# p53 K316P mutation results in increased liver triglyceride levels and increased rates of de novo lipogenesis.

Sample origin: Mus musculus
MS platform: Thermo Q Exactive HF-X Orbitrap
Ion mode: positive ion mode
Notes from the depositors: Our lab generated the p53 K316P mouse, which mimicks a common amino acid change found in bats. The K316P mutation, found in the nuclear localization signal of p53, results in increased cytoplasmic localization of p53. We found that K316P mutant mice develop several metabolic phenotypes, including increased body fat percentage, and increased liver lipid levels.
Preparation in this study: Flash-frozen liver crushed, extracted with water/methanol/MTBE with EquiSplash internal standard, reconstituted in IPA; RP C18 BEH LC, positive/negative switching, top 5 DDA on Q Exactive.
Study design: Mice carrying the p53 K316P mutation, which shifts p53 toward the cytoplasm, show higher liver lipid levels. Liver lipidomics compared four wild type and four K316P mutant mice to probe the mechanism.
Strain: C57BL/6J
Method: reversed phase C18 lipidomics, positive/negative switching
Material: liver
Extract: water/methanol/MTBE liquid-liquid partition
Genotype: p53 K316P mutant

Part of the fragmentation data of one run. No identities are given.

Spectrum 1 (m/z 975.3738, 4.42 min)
mz I(rel)
164.208 8
167.086 26
217.237 27
462.218 6
473.172 6
511.135 71
512.146 33
526.161 21
553.172 16
745.359 26
807.281 12
905.004 7
911.427 14
975.373 999

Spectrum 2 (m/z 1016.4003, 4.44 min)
mz I(rel)
167.086 15
214.882 22
214.908 36
511.137 50
512.143 23
526.163 12
745.360 12
911.437 13
975.375 999
976.376 14

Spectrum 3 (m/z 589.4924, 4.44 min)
mz I(rel)
60.937 28
95.052 25
190.868 20
214.896 142
292.226 50
308.221 28
320.256 32
321.258 24
336.250 32
554.457 29
589.488 999

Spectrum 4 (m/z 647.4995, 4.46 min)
mz I(rel)
53.895 110
63.993 89
150.090 124
180.100 252
194.116 176
220.131 780
223.118 175
280.152 389
302.163 107
318.241 171
320.256 127
351.230 110
647.494 999

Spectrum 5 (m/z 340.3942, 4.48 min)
mz I(rel)
60.081 8
60.939 10
84.960 6
214.889 29
214.915 12
312.222 14
327.659 5
340.395 999

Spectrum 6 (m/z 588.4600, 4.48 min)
mz I(rel)
51.051 12
60.977 28
291.194 51
292.225 94
302.207 38
319.224 34
320.256 144
579.048 12
588.463 999

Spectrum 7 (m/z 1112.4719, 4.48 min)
mz I(rel)
102.128 999
209.109 25
214.759 123
214.785 106
504.518 23
590.761 25
975.371 96

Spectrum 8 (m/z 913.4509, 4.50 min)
mz I(rel)
215.101 72
428.265 11
818.363 9
913.451 999

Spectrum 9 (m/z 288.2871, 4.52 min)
mz I(rel)
215.248 22
288.288 999

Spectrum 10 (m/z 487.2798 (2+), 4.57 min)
mz I(rel)
57.071 28
58.832 10
60.836 13
60.839 11
71.086 24
81.070 13
85.102 18
95.086 17
97.101 10
109.102 12
146.982 351
164.993 10
176.992 18
215.352 59
232.305 9
287.564 10
341.305 238
443.257 30
487.282 999

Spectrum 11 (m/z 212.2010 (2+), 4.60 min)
mz I(rel)
55.055 56
57.071 74
69.071 130
71.086 50
81.071 81
83.086 154
85.065 28
86.061 37
95.086 107
97.065 58
97.102 232
100.076 77
107.086 56
109.102 48
111.081 71
111.117 93
114.092 105
121.101 106
125.096 59
128.107 63
135.117 68
139.112 40
142.123 39
153.164 35
177.164 348
195.174 247
212.201 999
215.000 33

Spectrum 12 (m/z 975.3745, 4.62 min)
mz I(rel)
167.086 18
485.135 8
511.136 77
512.148 30
513.743 6
526.165 10
553.174 13
571.152 7
671.720 7
745.359 27
807.282 22
835.407 15
911.434 14
975.375 999

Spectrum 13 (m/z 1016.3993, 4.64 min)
mz I(rel)
511.136 46
512.147 17
553.169 11
745.361 12
911.427 10
975.373 999
976.372 29

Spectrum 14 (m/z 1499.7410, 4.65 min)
mz I(rel)
104.107 107
511.135 15
512.141 13
975.373 489
976.376 999
977.376 26

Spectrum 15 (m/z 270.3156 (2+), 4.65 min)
mz I(rel)
53.474 6
57.071 241
60.220 6
60.745 12
62.947 6
69.070 8
71.086 199
83.086 6
85.102 120
86.946 7
88.076 17
99.117 10
100.112 11
102.092 7
134.205 6
153.112 6
158.154 10
171.127 8
178.285 7
182.074 7
216.257 34
270.315 999

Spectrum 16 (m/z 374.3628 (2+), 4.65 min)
mz I(rel)
51.098 10
56.050 18
57.070 15
58.066 25
60.741 13
60.744 15
63.271 12
74.060 41
81.058 9
82.793 9
88.076 24
118.086 20
122.082 68
146.981 10
161.105 11
216.246 45
326.342 241
354.207 15
356.350 23
374.362 999

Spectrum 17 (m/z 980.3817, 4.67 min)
mz I(rel)
70.077 6
104.107 16
164.834 6
185.119 6
249.280 6
302.152 10
321.990 6
349.926 6
513.140 16
514.136 32
515.141 36
516.151 21
556.169 7
574.201 6
689.780 6
713.812 13
747.368 10
748.373 16
812.283 10
838.413 10
888.797 6
914.452 18
915.465 8
980.382 999

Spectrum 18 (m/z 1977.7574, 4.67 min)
mz I(rel)
167.086 11
217.519 17
511.134 46
512.142 34
526.157 13
745.361 19
835.401 11
911.431 10
975.374 999
976.377 686

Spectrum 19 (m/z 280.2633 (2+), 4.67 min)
mz I(rel)
57.071 94
67.055 118
69.071 210
81.070 324
83.086 210
93.070 72
95.086 357
97.102 185
100.076 83
107.086 96
109.102 249
114.092 99
119.085 72
121.102 113
123.117 175
133.101 128
135.117 128
137.133 107
147.117 96
149.133 93
151.148 82
161.133 91
163.148 82
175.148 94
179.180 73
245.226 425
263.237 446
280.264 999

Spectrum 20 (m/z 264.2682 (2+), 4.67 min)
mz I(rel)
55.055 6
57.070 15
67.055 9
69.070 9
71.086 8
79.055 7
81.070 21
82.066 6
83.086 12
84.081 6
85.102 5
91.055 21
93.070 13
95.086 20
96.082 16
97.102 11
107.086 16
109.101 13
110.097 13
121.101 17
123.117 7
124.112 8
135.117 12
138.128 6
149.132 9
217.793 12
247.242 17
264.269 999

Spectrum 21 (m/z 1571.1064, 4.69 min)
mz I(rel)
118.026 17
121.302 18
125.000 21
184.073 695
203.981 15
210.387 13
302.210 28
341.304 24
506.362 165
524.372 999
551.815 17
790.222 15
975.371 100
976.382 139
977.374 93
978.371 56
1047.737 63
1410.296 20

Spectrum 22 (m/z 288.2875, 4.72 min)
mz I(rel)
214.802 7
214.829 17
288.288 999

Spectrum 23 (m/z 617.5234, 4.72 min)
mz I(rel)
60.968 8
104.108 13
214.815 35
214.841 10
318.240 9
319.243 9
320.258 7
336.251 97
338.268 10
354.211 17
617.524 999

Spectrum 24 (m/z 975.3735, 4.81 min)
mz I(rel)
167.086 24
185.959 9
215.043 71
302.167 14
511.135 47
512.144 28
526.160 15
745.357 31
911.430 14
944.382 10
975.374 999

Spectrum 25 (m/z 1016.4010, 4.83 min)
mz I(rel)
214.773 57
511.135 46
512.145 22
745.359 12
807.272 10
835.405 11
975.374 999

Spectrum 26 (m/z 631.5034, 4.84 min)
mz I(rel)
60.978 30
74.004 13
75.926 12
194.115 30
196.094 13
220.132 29
236.126 72
250.143 24
302.161 36
318.241 31
320.257 19
334.235 44
336.252 21
350.227 23
350.257 36
368.264 22
460.377 35
473.373 22
474.394 45
487.386 33
491.369 14
503.384 49
631.501 999

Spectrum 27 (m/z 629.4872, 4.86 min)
mz I(rel)
89.060 52
194.117 30
206.115 36
220.132 79
232.168 27
248.126 63
262.142 83
276.157 366
290.173 52
304.187 28
318.242 41
332.221 59
336.251 73
348.216 58
350.230 95
395.005 26
527.422 75
591.901 29
629.486 999

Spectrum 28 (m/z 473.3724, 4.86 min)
mz I(rel)
90.978 7
191.115 190
192.100 7
210.110 197
473.372 999

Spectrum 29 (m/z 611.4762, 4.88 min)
mz I(rel)
60.975 15
73.005 7
123.997 9
161.869 8
247.920 8
318.247 8
331.294 10
332.220 253
454.312 10
611.476 999

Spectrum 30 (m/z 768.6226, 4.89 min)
mz I(rel)
60.971 63
463.497 29
471.357 343
473.373 269
627.389 29
652.525 24
768.623 999

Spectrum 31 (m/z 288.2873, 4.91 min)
mz I(rel)
214.825 18
288.287 999

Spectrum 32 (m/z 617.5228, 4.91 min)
mz I(rel)
60.968 9
214.817 34
214.842 11
318.245 7
319.248 5
320.257 9
321.257 6
336.251 95
338.266 5
363.360 6
617.523 999

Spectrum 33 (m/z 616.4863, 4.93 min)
mz I(rel)
89.060 104
118.037 50
215.754 117
215.779 201
318.240 999
319.226 224
320.255 961
333.152 107
334.236 519
335.167 497
335.237 473
458.904 53
465.233 156
491.337 54
499.362 63

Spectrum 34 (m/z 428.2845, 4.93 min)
mz I(rel)
85.029 40
155.998 5
215.756 32
302.202 9
311.294 7
325.330 8
369.304 7
372.221 17
428.284 999

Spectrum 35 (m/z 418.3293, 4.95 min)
mz I(rel)
140.107 128
215.154 999
274.213 571
376.130 139

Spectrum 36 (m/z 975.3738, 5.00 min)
mz I(rel)
73.937 5
95.051 6
118.049 7
167.086 23
264.041 6
363.069 10
485.132 8
511.136 84
512.145 23
526.160 16
553.174 18
745.358 25
835.404 17
847.340 7
911.443 13
975.374 999

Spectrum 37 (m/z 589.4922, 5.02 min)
mz I(rel)
60.937 42
69.879 17
214.878 113
214.904 51
292.226 31
302.206 29
308.219 71
336.250 78
589.494 999

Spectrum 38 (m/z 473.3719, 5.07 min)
mz I(rel)
60.978 9
191.116 177
192.100 8
209.126 7
210.110 194
214.792 47
473.372 999

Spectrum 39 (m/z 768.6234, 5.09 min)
mz I(rel)
56.928 24
60.977 52
73.029 27
117.033 24
213.010 28
251.925 28
318.244 47
471.356 366
473.372 266
768.623 999

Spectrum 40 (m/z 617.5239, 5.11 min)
mz I(rel)
217.778 11
318.241 5
319.245 6
320.260 24
321.262 15
335.240 7
336.251 100
338.269 5
617.522 999

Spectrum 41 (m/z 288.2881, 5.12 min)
mz I(rel)
90.977 13
106.087 7
116.071 5
227.220 6
288.288 999

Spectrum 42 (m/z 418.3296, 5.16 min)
mz I(rel)
87.902 230
217.069 999
238.888 273
274.214 977
302.184 497
401.331 221

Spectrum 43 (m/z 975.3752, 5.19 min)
mz I(rel)
167.086 18
215.002 100
233.047 10
302.164 21
305.767 11
334.406 11
348.042 11
456.474 11
511.139 62
512.146 31
526.163 16
745.359 24
807.264 14
808.843 12
835.408 21
911.424 17
955.838 12
975.374 999

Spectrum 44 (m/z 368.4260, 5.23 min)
mz I(rel)
368.426 999

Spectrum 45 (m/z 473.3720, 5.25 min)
mz I(rel)
59.061 15
61.951 14
71.027 13
89.061 13
191.116 172
210.110 218
248.191 14
288.726 14
473.373 999

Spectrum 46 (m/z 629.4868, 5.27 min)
mz I(rel)
68.075 43
89.060 96
133.086 47
220.131 41
224.134 41
248.126 52
262.142 364
270.853 44
276.157 955
290.174 59
336.250 149
350.229 101
513.399 63
527.416 143
629.487 999

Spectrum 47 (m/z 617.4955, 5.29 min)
mz I(rel)
89.060 54
216.821 138
318.241 73
319.239 66
320.260 280
321.261 253
336.251 999

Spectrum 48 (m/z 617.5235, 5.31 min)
mz I(rel)
60.968 8
89.060 7
214.830 40
318.240 7
319.228 13
320.259 33
321.259 32
336.251 108
338.268 8
617.520 999

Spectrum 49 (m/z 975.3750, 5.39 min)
mz I(rel)
89.060 24
215.876 40
215.902 91
235.100 20
347.776 19
422.094 20
457.737 18
511.135 70
512.145 35
659.598 22
745.367 34
777.780 22
975.375 999

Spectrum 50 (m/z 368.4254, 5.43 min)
mz I(rel)
60.082 9
368.425 999

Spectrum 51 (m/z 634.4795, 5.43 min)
mz I(rel)
59.035 136
60.976 342
89.060 230
214.751 260
214.777 999
336.250 167
461.353 142
